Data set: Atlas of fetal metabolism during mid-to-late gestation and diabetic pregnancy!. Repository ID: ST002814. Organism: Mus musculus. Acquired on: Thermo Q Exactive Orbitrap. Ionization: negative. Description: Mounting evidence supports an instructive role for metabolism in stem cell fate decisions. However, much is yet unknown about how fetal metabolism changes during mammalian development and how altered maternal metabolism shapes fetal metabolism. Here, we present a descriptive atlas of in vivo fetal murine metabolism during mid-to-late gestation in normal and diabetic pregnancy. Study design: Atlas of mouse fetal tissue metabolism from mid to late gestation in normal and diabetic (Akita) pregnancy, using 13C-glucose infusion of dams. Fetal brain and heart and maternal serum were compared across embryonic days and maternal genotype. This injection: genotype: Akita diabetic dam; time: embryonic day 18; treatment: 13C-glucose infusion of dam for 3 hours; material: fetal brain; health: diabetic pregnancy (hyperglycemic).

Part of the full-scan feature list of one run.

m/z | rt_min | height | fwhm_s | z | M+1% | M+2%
834.533 | 17.21 | 1.7e4 | 17 | - | - | -
736.575 | 17.21 | 1.7e4 | 38 | - | - | -
125.958 | 17.21 | 1.6e4 | 45 | - | - | -
116.966 | 17.27 | 5.2e4 | 31 | - | - | -
185.027 | 17.27 | 3.2e4 | 118 | - | - | -
856.514 | 17.27 | 2.3e4 | 31 | - | - | -
661.669 | 17.27 | 2.0e4 | 28 | - | - | -
764.629 | 17.27 | 1.9e4 | 48 | - | - | -
116.993 | 17.33 | 7.7e4 | 48 | - | - | -
116.949 | 17.33 | 5.0e4 | 38 | - | - | -
72.952 | 17.33 | 3.7e4 | 38 | - | - | -
182.979 | 17.33 | 3.6e4 | 34 | - | - | -
116.976 | 17.33 | 3.3e4 | 35 | - | - | -
664.674 | 17.33 | 3.2e4 | 48 | - | - | -
72.985 | 17.33 | 2.3e4 | 45 | - | - | -
780.603 | 17.33 | 2.1e4 | 41 | - | - | -
550.722 | 17.33 | 2.1e4 | 44 | - | - | -
548.743 | 17.33 | 2.0e4 | 27 | - | - | -
862.522 | 17.33 | 1.7e4 | 17 | - | - | -
160.895 | 17.39 | 3.5e4 | 28 | - | - | -
718.603 | 17.39 | 2.8e4 | 41 | - | - | -
384.815 | 17.39 | 2.3e4 | 24 | - | - | -
325.183 | 17.39 | 1.8e4 | 181 | - | - | -
626.718 | 17.39 | 1.5e4 | 21 | - | - | -
644.690 | 17.39 | 1.5e4 | 27 | - | - | -
94.955 | 17.39 | 1.4e4 | 98 | - | - | -
648.699 | 17.39 | 1.3e4 | 24 | - | - | -
666.673 | 17.39 | 1.1e4 | 28 | - | - | -
182.996 | 17.45 | 4.4e4 | 24 | - | - | -
562.710 | 17.45 | 1.4e4 | 17 | - | - | -
492.757 | 17.45 | 1.4e4 | 24 | - | - | -
359.802 | 17.50 | 1.0e4 | 17 | - | - | -
518.734 | 17.56 | 1.4e4 | 24 | - | - | -
502.759 | 17.56 | 1.3e4 | 42 | - | - | -
95.002 | 17.56 | 1.1e4 | 146 | - | - | -
522.725 | 17.62 | 1.9e4 | 42 | - | - | -
105.934 | 17.62 | 1.7e4 | 63 | - | - | -
508.715 | 17.67 | 1.3e4 | 17 | - | - | -
644.663 | 17.67 | 1.2e4 | 20 | - | - | -
116.945 | 17.73 | 5.0e4 | 21 | - | - | -
182.980 | 17.73 | 3.6e4 | 24 | - | - | -
314.850 | 17.73 | 3.3e4 | 38 | - | - | -
184.952 | 17.73 | 3.1e4 | 80 | - | - | -
396.795 | 17.73 | 2.4e4 | 31 | - | - | -
184.943 | 17.73 | 1.2e4 | 41 | - | - | -
269.054 | 17.73 | 1.1e4 | 34 | - | - | -
221.181 | 17.73 | 1.1e4 | 46 | - | - | -
340.829 | 17.79 | 2.6e4 | 52 | - | - | -
294.851 | 17.79 | 2.5e4 | 27 | - | - | -
370.804 | 17.79 | 2.1e4 | 31 | - | - | -
498.736 | 17.79 | 2.1e4 | 52 | - | - | -
392.773 | 17.79 | 1.7e4 | 31 | - | - | -
470.760 | 17.79 | 1.6e4 | 28 | - | - | -
272.837 | 17.79 | 1.3e4 | 27 | - | - | -
354.818 | 17.79 | 1.3e4 | 31 | - | - | -
514.709 | 17.79 | 1.2e4 | 21 | - | - | -
238.884 | 17.85 | 2.6e4 | 59 | - | - | -
336.808 | 17.85 | 2.2e4 | 38 | - | - | -
161.943 | 17.85 | 1.7e4 | 27 | - | - | -
270.848 | 17.85 | 1.4e4 | 28 | - | - | -
492.741 | 17.85 | 1.4e4 | 18 | - | - | -
496.755 | 17.85 | 1.3e4 | 28 | - | - | -
348.838 | 17.85 | 1.2e4 | 14 | - | - | -
254.862 | 17.91 | 5.9e4 | 38 | - | - | -
298.876 | 17.91 | 3.2e4 | 48 | - | - | -
376.799 | 17.91 | 3.2e4 | 35 | - | - | -
324.855 | 17.91 | 2.4e4 | 25 | - | - | -
380.821 | 17.91 | 2.0e4 | 55 | - | - | -
222.020 | 17.91 | 1.6e4 | 45 | - | - | -
190.891 | 17.91 | 1.5e4 | 38 | - | - | -
256.863 | 17.91 | 1.3e4 | 21 | - | - | -
365.966 | 17.91 | 1.3e4 | 21 | - | - | -
256.895 | 17.91 | 1.1e4 | 21 | - | - | -
182.898 | 17.97 | 9.1e4 | 56 | - | - | -
210.925 | 17.97 | 6.2e4 | 35 | - | - | -
216.930 | 17.97 | 5.1e4 | 35 | - | - | -
278.877 | 17.97 | 3.6e4 | 21 | - | - | -
360.824 | 17.97 | 3.2e4 | 32 | - | - | -
320.833 | 17.97 | 3.1e4 | 28 | - | - | -
426.794 | 17.97 | 2.0e4 | 25 | - | - | -
266.892 | 17.97 | 1.8e4 | 25 | - | - | -
442.768 | 17.97 | 1.7e4 | 35 | - | - | -
364.847 | 17.97 | 1.5e4 | 45 | - | - | -
338.844 | 17.97 | 1.5e4 | 21 | - | - | -
354.830 | 17.97 | 1.2e4 | 24 | - | - | -
184.948 | 17.97 | 1.2e4 | 63 | - | - | -
480.779 | 17.97 | 1.1e4 | 24 | - | - | -
343.958 | 17.97 | 1.1e4 | 25 | - | - | -
332.864 | 17.97 | 1.0e4 | 28 | - | - | -
183.028 | 18.02 | 9.2e4 | 32 | - | - | -
270.892 | 18.02 | 6.6e4 | 39 | - | - | -
222.910 | 18.02 | 3.2e4 | 28 | - | - | -
192.915 | 18.02 | 1.8e4 | 35 | - | - | -
103.997 | 18.02 | 1.7e4 | 337 | - | - | -
386.825 | 18.02 | 1.7e4 | 17 | - | - | -
408.807 | 18.02 | 1.5e4 | 21 | - | - | -
158.936 | 18.02 | 1.2e4 | 38 | - | - | -
374.819 | 18.02 | 1.2e4 | 14 | - | - | -
287.992 | 18.02 | 1.1e4 | 42 | - | - | -
308.881 | 18.02 | 1.1e4 | 25 | - | - | -
244.905 | 18.08 | 1.3e5 | 46 | - | - | -
344.851 | 18.08 | 3.3e4 | 35 | - | - | -
282.902 | 18.08 | 2.3e4 | 39 | - | - | -
250.918 | 18.08 | 2.2e4 | 39 | - | - | -
174.917 | 18.08 | 2.0e4 | 32 | - | - | -
352.840 | 18.08 | 1.9e4 | 49 | - | - | -
432.814 | 18.08 | 1.6e4 | 32 | - | - | -
240.921 | 18.08 | 1.3e4 | 39 | - | - | -
492.789 | 18.08 | 1.1e4 | 25 | - | - | -
143.914 | 18.08 | 1.1e4 | 63 | - | - | -
442.829 | 18.08 | 1.1e4 | 94 | - | - | -
348.871 | 18.08 | 1.1e4 | 49 | - | - | -
238.888 | 18.14 | 6.6e4 | 49 | - | - | -
310.877 | 18.14 | 6.0e4 | 56 | - | - | -
370.851 | 18.14 | 2.9e4 | 70 | - | - | -
330.859 | 18.14 | 2.7e4 | 53 | - | - | -
304.860 | 18.14 | 2.2e4 | 60 | - | - | -
292.874 | 18.14 | 1.8e4 | 28 | - | - | -
310.885 | 18.14 | 1.4e4 | 46 | - | - | -
327.984 | 18.14 | 1.4e4 | 35 | - | - | -
358.846 | 18.14 | 1.2e4 | 63 | - | - | -
410.821 | 18.14 | 1.2e4 | 46 | - | - | -
288.894 | 18.20 | 3.5e4 | 295 | - | - | -
392.833 | 18.20 | 2.3e4 | 39 | - | - | -
350.869 | 18.20 | 2.2e4 | 53 | - | - | -
123.945 | 18.20 | 1.7e4 | 18 | - | - | -
322.870 | 18.20 | 1.5e4 | 42 | - | - | -
240.889 | 18.20 | 1.3e4 | 42 | - | - | -
476.815 | 18.20 | 1.1e4 | 28 | - | - | -
536.781 | 18.20 | 1.1e4 | 81 | - | - | -
178.902 | 18.26 | 1.7e4 | 139 | - | - | -
430.818 | 18.26 | 1.1e4 | 111 | - | - | -
416.840 | 18.32 | 1.1e4 | 56 | - | - | -
182.990 | 18.38 | 1.1e5 | 145 | - | - | -
78.958 | 18.38 | 1.7e4 | 323 | - | - | -
342.872 | 18.38 | 1.4e4 | 183 | - | - | -
118.008 | 18.38 | 1.3e4 | 378 | - | - | -
248.927 | 18.38 | 1.1e4 | 282 | - | - | -
182.956 | 18.43 | 8.8e4 | 211 | - | - | -
166.956 | 18.43 | 7.6e4 | 309 | - | - | -
294.903 | 18.43 | 3.5e4 | 162 | - | - | -
184.951 | 18.43 | 2.8e4 | 25 | - | - | -
312.901 | 18.43 | 2.1e4 | 166 | - | - | -
188.938 | 18.49 | 1.9e5 | 247 | 1 | 4 | 4
184.967 | 18.49 | 1.2e5 | 305 | - | - | -
182.937 | 18.49 | 1.2e5 | 39 | - | - | -
200.956 | 18.49 | 6.0e4 | 282 | - | - | -
206.949 | 18.55 | 6.9e4 | 302 | - | - | -
162.959 | 18.55 | 3.4e4 | 176 | - | - | -
158.943 | 18.55 | 2.3e4 | 254 | - | - | -
224.914 | 18.55 | 2.0e4 | 122 | - | - | -
260.923 | 18.55 | 1.7e4 | 241 | - | - | -
94.982 | 18.55 | 1.6e4 | 77 | - | - | -
420.848 | 18.55 | 1.2e4 | 149 | - | - | -
182.945 | 18.61 | 2.7e4 | 39 | - | - | -
171.959 | 18.61 | 1.5e4 | 200 | - | - | -
182.983 | 18.61 | 1.4e4 | 35 | - | - | -
195.905 | 18.61 | 1.4e4 | 81 | - | - | -
182.896 | 18.67 | 7.3e4 | 14 | - | - | -
316.892 | 18.67 | 1.3e4 | 197 | - | - | -
460.842 | 18.67 | 1.1e4 | 274 | - | - | -
228.931 | 18.72 | 1.1e5 | 193 | - | - | -
183.027 | 18.72 | 7.6e4 | 11 | - | - | -
234.944 | 18.72 | 3.4e4 | 278 | - | - | -
266.929 | 18.72 | 2.4e4 | 265 | - | - | -
376.859 | 18.78 | 3.5e4 | 295 | - | - | -
184.951 | 18.78 | 2.7e4 | 135 | - | - | -
182.934 | 18.85 | 1.0e5 | 38 | - | - | -
182.979 | 18.85 | 3.0e4 | 49 | - | - | -
140.977 | 18.90 | 9.4e4 | 309 | - | - | -
182.955 | 18.90 | 8.1e4 | 52 | - | - | -
336.867 | 18.90 | 4.0e4 | 305 | - | - | -
178.974 | 18.90 | 2.8e4 | 285 | - | - | -
294.911 | 18.96 | 4.2e4 | 288 | - | - | -
276.901 | 18.96 | 2.5e4 | 281 | - | - | -
328.878 | 19.02 | 2.5e4 | 292 | - | - | -
182.955 | 19.07 | 8.7e4 | 96 | - | - | -
154.946 | 19.07 | 3.9e4 | 173 | - | - | -
118.950 | 19.07 | 2.0e4 | 275 | - | - | -
334.893 | 19.07 | 1.7e4 | 285 | - | - | -
182.897 | 19.13 | 8.8e4 | 161 | - | - | -
288.886 | 19.13 | 1.7e4 | 207 | - | - | -
136.961 | 19.13 | 1.2e4 | 271 | - | - | -
498.826 | 19.13 | 1.1e4 | 182 | - | - | -
355.877 | 19.19 | 1.2e4 | 261 | - | - | -
183.029 | 19.25 | 9.5e4 | 52 | - | - | -
95.004 | 19.25 | 1.4e4 | 101 | - | - | -
181.958 | 19.25 | 1.4e4 | 282 | - | - | -
182.930 | 19.31 | 5.6e4 | 28 | - | - | -
388.853 | 19.31 | 2.0e4 | 295 | - | - | -
394.859 | 19.31 | 1.7e4 | 288 | - | - | -
184.970 | 19.31 | 1.4e4 | 24 | - | - | -
182.935 | 19.36 | 9.9e4 | 38 | - | - | -
332.895 | 19.36 | 5.3e4 | 298 | - | - | -
184.893 | 19.36 | 3.0e4 | 110 | - | - | -
206.936 | 19.36 | 1.6e4 | 285 | - | - | -
94.969 | 19.36 | 1.5e4 | 73 | - | - | -
354.878 | 19.42 | 7.1e4 | 295 | - | - | -
134.984 | 19.42 | 6.8e4 | 282 | - | - | -
306.896 | 19.42 | 2.4e4 | 281 | - | - | -
133.017 | 19.42 | 2.0e4 | 292 | - | - | -
232.936 | 19.42 | 1.7e4 | 275 | - | - | -
377.982 | 19.42 | 1.1e4 | 182 | - | - | -
185.026 | 19.48 | 3.2e4 | 31 | - | - | -
320.890 | 19.48 | 1.8e4 | 237 | - | - | -
192.918 | 19.48 | 1.3e4 | 278 | - | - | -
184.986 | 19.54 | 3.5e4 | 21 | - | - | -
254.918 | 19.60 | 1.9e5 | 295 | - | - | -
194.951 | 19.60 | 1.4e5 | 285 | - | - | -
300.916 | 19.60 | 1.4e4 | 258 | - | - | -
492.833 | 19.60 | 1.2e4 | 254 | - | - | -
160.963 | 19.65 | 2.8e4 | 282 | - | - | -
182.981 | 19.65 | 2.4e4 | 14 | - | - | -
315.884 | 19.82 | 2.2e4 | 295 | - | - | -
255.918 | 19.88 | 2.1e4 | 288 | - | - | -
296.882 | 19.88 | 1.8e4 | 248 | - | - | -
182.992 | 19.94 | 5.8e4 | 27 | - | - | -
165.942 | 19.94 | 1.6e4 | 282 | - | - | -
414.882 | 19.94 | 1.1e4 | 250 | - | - | -
182.979 | 19.99 | 3.0e4 | 48 | - | - | -
184.987 | 20.11 | 3.1e4 | 51 | - | - | -
96.959 | 20.11 | 1.4e4 | 313 | - | - | -
352.894 | 20.11 | 1.4e4 | 207 | - | - | -
318.857 | 20.11 | 1.1e4 | 156 | - | - | -
152.926 | 20.11 | 1.0e4 | 275 | - | - | -
173.969 | 20.16 | 1.9e4 | 275 | - | - | -
276.925 | 20.22 | 2.5e4 | 275 | - | - | -
208.953 | 20.22 | 1.2e4 | 268 | - | - | -
183.030 | 20.28 | 7.6e4 | 27 | - | - | -
182.955 | 20.33 | 8.5e4 | 181 | - | - | -
154.958 | 20.33 | 7.4e4 | 289 | - | - | -
184.933 | 20.33 | 3.2e4 | 119 | - | - | -
300.904 | 20.33 | 1.8e4 | 271 | - | - | -
94.982 | 20.33 | 1.6e4 | 61 | - | - | -
182.997 | 20.39 | 3.2e4 | 117 | - | - | -
330.921 | 20.39 | 2.5e4 | 284 | - | - | -
182.927 | 20.39 | 1.4e4 | 34 | - | - | -
372.914 | 20.39 | 1.4e4 | 305 | - | - | -
182.935 | 20.44 | 1.0e5 | 38 | - | - | -
185.028 | 20.44 | 2.6e4 | 58 | - | - | -
183.028 | 20.50 | 9.3e4 | 34 | - | - | -
256.915 | 20.50 | 1.5e4 | 268 | - | - | -
182.937 | 20.62 | 8.5e4 | 34 | - | - | -
182.930 | 20.62 | 5.4e4 | 51 | - | - | -
184.952 | 20.62 | 2.7e4 | 199 | - | - | -
372.875 | 20.62 | 2.3e4 | 285 | - | - | -
350.893 | 20.62 | 1.4e4 | 253 | - | - | -
492.859 | 20.62 | 1.2e4 | 261 | - | - | -
183.031 | 20.67 | 4.8e4 | 24 | - | - | -
272.929 | 20.67 | 1.1e4 | 278 | - | - | -
182.991 | 20.73 | 9.4e4 | 24 | - | - | -
176.941 | 20.73 | 3.0e4 | 278 | - | - | -
232.949 | 20.73 | 3.0e4 | 268 | - | - | -
182.934 | 20.84 | 9.2e4 | 14 | - | - | -
182.956 | 20.84 | 7.7e4 | 61 | - | - | -
184.930 | 20.84 | 3.0e4 | 17 | - | - | -
370.892 | 20.84 | 1.6e4 | 278 | - | - | -
120.971 | 20.90 | 2.0e5 | 483 | - | - | -
254.930 | 20.90 | 2.6e4 | 261 | - | - | -
292.916 | 20.90 | 2.5e4 | 264 | - | - | -
182.998 | 20.96 | 2.9e4 | 31 | - | - | -
354.903 | 20.96 | 1.3e4 | 295 | - | - | -
329.923 | 21.02 | 4.0e4 | 301 | - | - | -
316.881 | 21.02 | 1.4e4 | 305 | - | - | -
251.946 | 21.07 | 3.8e4 | 288 | - | - | -
168.948 | 21.07 | 1.6e4 | 225 | - | - | -
182.942 | 21.13 | 1.7e4 | 161 | - | - | -
356.874 | 21.13 | 1.1e4 | 123 | - | - | -
184.937 | 21.13 | 1.1e4 | 44 | - | - | -
370.842 | 21.13 | 1.1e4 | 239 | - | - | -
154.971 | 21.19 | 5.3e4 | 275 | - | - | -
94.982 | 21.19 | 1.0e4 | 37 | - | - | -
182.988 | 21.24 | 8.9e4 | 51 | - | - | -
290.927 | 21.24 | 1.2e4 | 257 | - | - | -
182.899 | 21.30 | 6.1e4 | 38 | - | - | -
182.945 | 21.30 | 2.5e4 | 85 | - | - | -
348.860 | 21.30 | 2.0e4 | 256 | - | - | -
174.966 | 21.30 | 1.1e4 | 167 | - | - | -
234.932 | 21.41 | 2.2e4 | 298 | - | - | -
185.029 | 21.41 | 1.7e4 | 27 | - | - | -
198.948 | 21.47 | 2.2e4 | 278 | - | - | -
288.069 | 21.47 | 1.5e4 | 264 | - | - | -
266.037 | 21.47 | 1.1e4 | 260 | - | - | -
212.949 | 21.58 | 2.7e4 | 261 | - | - | -
184.931 | 21.64 | 3.5e4 | 41 | - | - | -
94.982 | 21.64 | 1.4e4 | 41 | - | - | -
193.107 | 21.64 | 1.4e4 | 392 | - | - | -
182.937 | 21.70 | 1.0e5 | 17 | - | - | -
252.943 | 21.70 | 3.2e4 | 281 | - | - | -
184.989 | 21.70 | 2.9e4 | 89 | - | - | -
183.028 | 21.75 | 8.0e4 | 24 | - | - | -
228.927 | 21.75 | 1.7e4 | 130 | - | - | -
328.887 | 21.81 | 2.2e4 | 264 | - | - | -
447.995 | 21.81 | 1.3e4 | 284 | - | - | -
74.992 | 21.87 | 6.9e4 | 188 | - | - | -
312.909 | 21.87 | 2.1e4 | 236 | - | - | -
182.898 | 21.98 | 7.3e4 | 51 | - | - | -
188.953 | 21.98 | 3.0e4 | 257 | - | - | -
272.916 | 21.98 | 1.7e4 | 205 | - | - | -
258.947 | 22.04 | 1.1e4 | 264 | - | - | -
216.930 | 22.04 | 1.0e4 | 65 | - | - | -
152.982 | 22.09 | 2.9e4 | 275 | - | - | -
296.882 | 22.09 | 1.3e4 | 68 | - | - | -
110.034 | 22.09 | 1.1e4 | 48 | - | - | -
182.956 | 22.15 | 7.7e4 | 34 | - | - | -
182.930 | 22.15 | 4.8e4 | 21 | - | - | -
76.990 | 22.15 | 1.2e4 | 289 | - | - | -
168.960 | 22.20 | 5.6e4 | 271 | - | - | -
243.980 | 22.20 | 4.3e4 | 409 | - | - | -
184.952 | 22.20 | 2.5e4 | 38 | - | - | -
268.920 | 22.20 | 1.5e4 | 271 | - | - | -
284.048 | 22.20 | 1.2e4 | 177 | - | - | -
134.960 | 22.27 | 6.3e4 | 289 | - | - | -
192.975 | 22.27 | 1.9e4 | 268 | - | - | -
410.834 | 22.27 | 1.4e4 | 295 | - | - | -
182.955 | 22.32 | 8.5e4 | 71 | - | - | -
182.981 | 22.32 | 2.9e4 | 48 | - | - | -
194.963 | 22.32 | 2.2e4 | 275 | - | - | -
75.993 | 22.32 | 1.1e4 | 292 | - | - | -
305.994 | 22.38 | 1.9e4 | 253 | - | - | -
182.938 | 22.44 | 8.7e4 | 14 | - | - | -
214.933 | 22.49 | 2.1e4 | 271 | - | - | -
141.965 | 22.49 | 1.7e4 | 285 | - | - | -
182.987 | 22.55 | 8.5e4 | 38 | - | - | -
190.918 | 22.55 | 3.0e4 | 222 | - | - | -
142.962 | 22.55 | 2.0e4 | 282 | - | - | -
172.975 | 22.55 | 1.6e4 | 264 | - | - | -
174.940 | 22.55 | 1.6e4 | 243 | - | - | -
114.950 | 22.61 | 5.6e4 | 225 | - | - | -
132.983 | 22.61 | 2.3e4 | 250 | - | - | -
216.915 | 22.61 | 1.4e4 | 174 | - | - | -
113.034 | 22.61 | 1.3e4 | 163 | - | - | -
152.970 | 22.61 | 1.2e4 | 278 | - | - | -
222.914 | 22.66 | 1.4e5 | 281 | - | - | -
140.964 | 22.66 | 1.3e5 | 285 | - | - | -
180.957 | 22.66 | 9.3e4 | 285 | - | - | -
74.992 | 22.66 | 7.5e4 | 44 | - | - | -
148.960 | 22.66 | 4.3e4 | 243 | - | - | -
176.935 | 22.66 | 3.6e4 | 157 | - | - | -
256.890 | 22.66 | 3.3e4 | 236 | - | - | -
268.070 | 22.66 | 2.7e4 | 256 | - | - | -
158.975 | 22.66 | 2.3e4 | 285 | - | - | -
112.934 | 22.66 | 2.1e4 | 181 | - | - | -
83.024 | 22.66 | 2.0e4 | 27 | - | - | -
238.948 | 22.66 | 1.3e4 | 271 | - | - | -
164.938 | 22.66 | 1.3e4 | 208 | - | - | -
240.021 | 22.66 | 1.1e4 | 243 | - | - | -
246.929 | 22.72 | 6.5e4 | 285 | - | - | -
106.040 | 22.72 | 5.2e4 | 30 | - | - | -
109.039 | 22.72 | 4.0e4 | 61 | - | - | -
262.907 | 22.72 | 3.3e4 | 274 | - | - | -
184.987 | 22.72 | 3.3e4 | 37 | - | - | -
136.050 | 22.72 | 2.2e4 | 61 | - | - | -
121.039 | 22.72 | 2.2e4 | 273 | - | - | -
125.034 | 22.72 | 2.1e4 | 85 | - | - | -
148.050 | 22.72 | 2.0e4 | 10 | - | - | -
150.937 | 22.72 | 1.9e4 | 253 | - | - | -
245.977 | 22.72 | 1.5e4 | 270 | - | - | -
290.016 | 22.72 | 1.5e4 | 163 | - | - | -
132.055 | 22.72 | 1.4e4 | 68 | - | - | -
134.035 | 22.72 | 1.3e4 | 88 | - | - | -
166.060 | 22.72 | 1.2e4 | 146 | - | - | -
371.965 | 22.72 | 1.2e4 | 61 | - | - | -
163.061 | 22.72 | 1.1e4 | 116 | - | - | -
122.034 | 22.72 | 1.1e4 | 48 | - | - | -
97.039 | 22.72 | 1.1e4 | 109 | - | - | -
162.959 | 22.78 | 2.8e4 | 37 | - | - | -
184.894 | 22.78 | 2.8e4 | 109 | - | - | -
316.044 | 22.78 | 1.5e4 | 47 | - | - | -
314.885 | 22.89 | 1.2e5 | 298 | - | - | -
290.028 | 22.89 | 4.8e4 | 47 | - | - | -
312.010 | 22.89 | 4.0e4 | 44 | - | - | -
207.138 | 22.89 | 1.5e4 | 34 | - | - | -
526.846 | 22.89 | 1.1e4 | 260 | - | - | -
169.086 | 22.89 | 1.1e4 | 146 | - | - | -
235.120 | 22.94 | 1.1e5 | 23 | 1 | 13 | -
297.152 | 22.94 | 8.7e4 | 23 | 1 | 19 | -
392.862 | 22.94 | 6.5e4 | 26 | 1 | 20 | -
339.199 | 22.94 | 5.5e4 | 23 | 1 | 19 | -
134.972 | 22.94 | 5.3e4 | 58 | - | - | -
414.844 | 22.94 | 4.9e4 | 30 | - | - | -
194.939 | 22.94 | 4.6e4 | 48 | - | - | -
195.905 | 22.94 | 4.5e4 | 17 | - | - | -
221.154 | 22.94 | 3.9e4 | 26 | - | - | -
272.882 | 22.94 | 3.5e4 | 26 | - | - | -
184.951 | 22.94 | 3.1e4 | 30 | - | - | -
276.196 | 22.94 | 3.0e4 | 20 | - | - | -
117.927 | 22.94 | 2.7e4 | 20 | - | - | -
253.144 | 22.94 | 2.3e4 | 23 | - | - | -
436.825 | 22.94 | 2.3e4 | 23 | - | - | -
148.951 | 22.94 | 1.9e4 | 20 | - | - | -
235.133 | 22.94 | 1.9e4 | 23 | - | - | -
377.982 | 22.94 | 1.8e4 | 37 | - | - | -
498.827 | 22.94 | 1.8e4 | 26 | - | - | -
291.199 | 22.94 | 1.7e4 | 30 | - | - | -
155.946 | 22.94 | 1.7e4 | 30 | - | - | -
305.215 | 22.94 | 1.5e4 | 17 | - | - | -
525.972 | 22.94 | 1.5e4 | 44 | - | - | -
192.910 | 22.94 | 1.4e4 | 17 | - | - | -
114.933 | 22.94 | 1.3e4 | 13 | - | - | -
